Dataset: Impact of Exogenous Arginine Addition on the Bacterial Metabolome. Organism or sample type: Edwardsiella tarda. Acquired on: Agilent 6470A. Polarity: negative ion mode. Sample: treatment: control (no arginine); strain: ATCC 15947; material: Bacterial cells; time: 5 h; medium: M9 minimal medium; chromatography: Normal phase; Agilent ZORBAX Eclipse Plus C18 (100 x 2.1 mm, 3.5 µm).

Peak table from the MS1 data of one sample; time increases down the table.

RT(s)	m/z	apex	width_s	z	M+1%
331	506.747	2.4e6	4	2	53
331	464.207	1.9e6	3	-	-
331	1014.504	1.8e6	4	1	64
331	372.143	1.7e6	5	-	-
331	443.251	1.5e6	6	-	-
331	600.337	1.4e6	7	-	-
331	682.379	1.2e6	5	-	-
331	972.466	1.1e6	4	1	48
331	145.007	8.8e5	20	-	-
331	327.121	7.6e5	5	-	-
331	562.289	6.9e5	2	-	-
331	443.287	6.5e5	2	-	-
331	828.522	6.5e5	2	-	-
332	329.136	1.6e6	4	-	-
332	989.461	1.4e6	5	1	76
332	427.256	1.2e6	9	-	-
332	146.081	1.1e6	4	-	-
332	461.181	1.1e6	4	-	-
332	194.045	1.0e6	4	-	-
332	515.129	7.9e5	2	-	-
332	181.047	7.9e5	3	-	-
332	571.310	7.8e5	4	-	-
332	243.048	6.4e5	2	-	-
333	449.196	4.1e6	5	1	22
333	530.283	3.9e6	5	1	25
333	142.991	2.6e6	37	-	-
333	451.084	2.0e6	4	-	-
333	186.982	1.8e6	21	-	-
333	143.070	1.4e6	5	-	-
333	901.431	1.3e6	4	1	41
333	217.119	1.3e6	4	-	-
333	828.440	1.2e6	4	1	53
333	1060.496	1.2e6	4	-	-
333	359.124	1.2e6	4	-	-
333	618.296	1.1e6	4	-	-
333	215.092	7.3e5	5	-	-
333	524.308	7.0e5	4	-	-
333	382.128	6.7e5	4	-	-
333	487.144	6.7e5	2	-	-
333	464.056	6.6e5	2	-	-
333	400.149	6.5e5	3	-	-
333	614.352	3.3e6	4	1	26
333	378.167	3.2e6	4	-	-
333	328.224	2.2e6	5	-	-
333	498.293	2.0e6	5	-	-
333	429.235	1.9e6	6	-	-
333	868.440	1.4e6	5	2	81
333	503.288	1.4e6	4	1	44
333	147.044	1.4e6	6	-	-
333	1117.520	1.3e6	4	1	74
333	558.255	1.2e6	2	-	-
333	299.078	9.5e5	3	-	-
333	691.354	8.9e5	3	-	-
333	468.282	8.8e5	9	-	-
333	759.351	8.7e5	3	2	95
333	189.017	8.6e5	9	-	-
333	217.107	7.4e5	3	-	-
333	442.266	7.3e5	12	-	-
334	836.380	1.9e6	4	1	51
334	371.230	1.8e6	6	-	-
334	435.188	1.5e6	4	-	-
334	465.144	1.5e6	4	-	-
334	217.071	1.4e6	5	-	-
334	297.978	1.2e6	4	-	-
334	220.954	1.1e6	3	-	-
334	311.957	1.1e6	4	-	-
334	644.327	6.5e5	6	-	-
334	489.271	2.2e6	4	-	-
334	287.078	1.5e6	6	-	-
334	175.039	1.4e6	5	-	-
334	587.304	1.2e6	4	-	-
334	408.211	9.7e5	4	-	-
334	391.126	9.7e5	5	-	-
334	215.013	9.6e5	39	-	-
334	558.278	9.0e5	3	-	-
334	557.330	7.1e5	2	-	-
334	455.097	7.1e5	2	-	-
334	557.293	7.0e5	5	-	-
334	673.341	6.9e5	4	-	-
334	585.325	6.4e5	8	-	-
335	178.050	4.6e6	5	-	-
335	384.142	4.4e6	5	1	14
335	516.267	2.4e6	4	-	-
335	241.119	2.2e6	7	-	-
335	343.116	1.9e6	5	-	-
335	610.357	1.5e6	4	-	-
335	200.997	1.2e6	62	-	-
335	185.027	1.2e6	6	-	-
335	319.983	1.1e6	6	-	-
335	557.684	1.1e6	3	-	-
335	468.246	9.6e5	3	-	-
335	544.263	8.6e5	4	-	-
335	583.309	8.6e5	3	-	-
335	403.076	8.5e5	3	-	-
335	528.303	8.5e5	10	-	-
335	158.986	8.0e5	41	-	-
335	457.266	7.2e5	5	-	-
335	386.158	6.7e5	4	-	-
335	406.124	6.5e5	2	-	-
336	255.052	4.3e6	6	1	13
336	281.100	3.3e6	4	-	-
336	285.091	2.5e6	4	-	-
336	265.030	2.3e6	9	-	-
336	218.049	2.3e6	4	-	-
336	508.238	2.2e6	4	-	-
336	485.298	2.0e6	4	-	-
336	657.346	1.8e6	4	-	-
336	357.214	1.7e6	5	-	-
336	306.004	1.6e6	5	-	-
336	436.135	1.0e6	6	-	-
336	187.013	9.9e5	7	-	-
336	259.013	9.7e5	7	-	-
336	101.060	9.3e5	4	-	-
336	353.078	9.1e5	4	-	-
336	468.161	8.8e5	6	-	-
336	224.056	7.8e5	3	-	-
336	286.036	7.1e5	2	-	-
336	445.210	6.9e5	4	-	-
336	417.141	6.6e5	4	-	-
336	153.018	6.4e5	2	-	-
336	722.337	4.7e6	4	1	41
336	1071.535	1.7e6	6	1	50
336	330.203	1.4e6	5	-	-
336	251.056	1.1e6	5	-	-
336	425.276	9.0e5	5	-	-
336	502.288	8.4e5	3	-	-
336	436.172	7.9e5	2	-	-
337	576.271	4.4e6	5	2	60
337	1153.552	4.2e6	5	1	64
337	151.039	2.0e6	5	-	-
337	469.266	1.8e6	5	-	-
337	113.059	1.7e6	4	-	-
337	300.192	1.5e6	5	-	-
337	315.085	1.4e6	4	-	-
337	314.208	1.2e6	5	-	-
337	671.361	1.2e6	4	-	-
337	451.146	1.1e6	6	-	-
337	1082.516	1.1e6	4	-	-
337	171.006	1.0e6	50	-	-
337	289.023	9.2e5	5	-	-
337	1000.497	9.1e5	9	-	-
337	1175.534	8.8e5	4	-	-
337	254.101	7.6e5	2	-	-
337	887.407	7.1e5	2	-	-
337	225.007	5.9e6	6	-	-
337	233.004	2.2e6	46	-	-
337	397.245	1.5e6	10	-	-
337	251.014	1.4e6	24	-	-
337	159.006	1.4e6	22	-	-
337	171.102	1.2e6	5	-	-
337	119.049	1.1e6	4	-	-
337	477.234	9.8e5	4	-	-
337	703.887	7.7e5	3	-	-
337	376.967	6.6e5	4	-	-
338	231.027	4.7e6	5	1	13
338	415.219	3.7e6	4	1	21
338	355.116	2.8e6	5	-	-
338	372.213	2.4e6	8	-	-
338	362.951	1.5e6	6	1	27
338	536.182	1.3e6	4	-	-
338	275.103	1.0e6	4	-	-
338	182.045	8.6e5	5	-	-
338	742.416	8.3e5	3	-	-
338	406.198	8.2e5	5	-	-
338	344.218	8.0e5	6	-	-
338	226.006	7.9e5	4	-	-
338	677.316	7.7e5	3	-	-
338	341.935	7.2e5	4	-	-
338	233.930	7.1e5	41	-	-
338	800.417	6.8e5	3	-	-
339	250.994	4.4e6	12	-	-
339	342.239	3.8e6	6	1	16
339	358.198	3.3e6	5	1	19
339	299.015	3.0e6	33	-	-
339	223.019	2.8e6	30	-	-
339	331.021	2.4e6	51	-	-
339	734.338	2.2e6	4	1	40
339	411.261	2.0e6	5	-	-
339	441.271	1.7e6	4	-	-
339	154.013	1.6e6	6	-	-
339	171.065	1.1e6	6	-	-
339	374.208	1.1e6	7	-	-
339	686.374	8.7e5	3	-	-
339	407.108	8.5e5	4	-	-
339	544.299	8.3e5	3	-	-
339	484.313	7.9e5	5	-	-
339	380.180	7.7e5	4	-	-
339	339.121	5.2e6	6	1	14
339	271.021	1.9e6	30	-	-
339	164.034	1.5e6	7	-	-
339	158.081	1.5e6	5	-	-
339	234.983	1.4e6	6	-	-
339	207.008	8.8e5	15	-	-
339	322.977	8.8e5	9	-	-
339	422.119	7.1e5	4	-	-
339	136.039	7.0e5	5	-	-
340	155.070	2.9e6	4	-	-
340	181.050	2.0e6	4	-	-
340	380.148	1.3e6	5	-	-
340	195.007	1.1e6	27	-	-
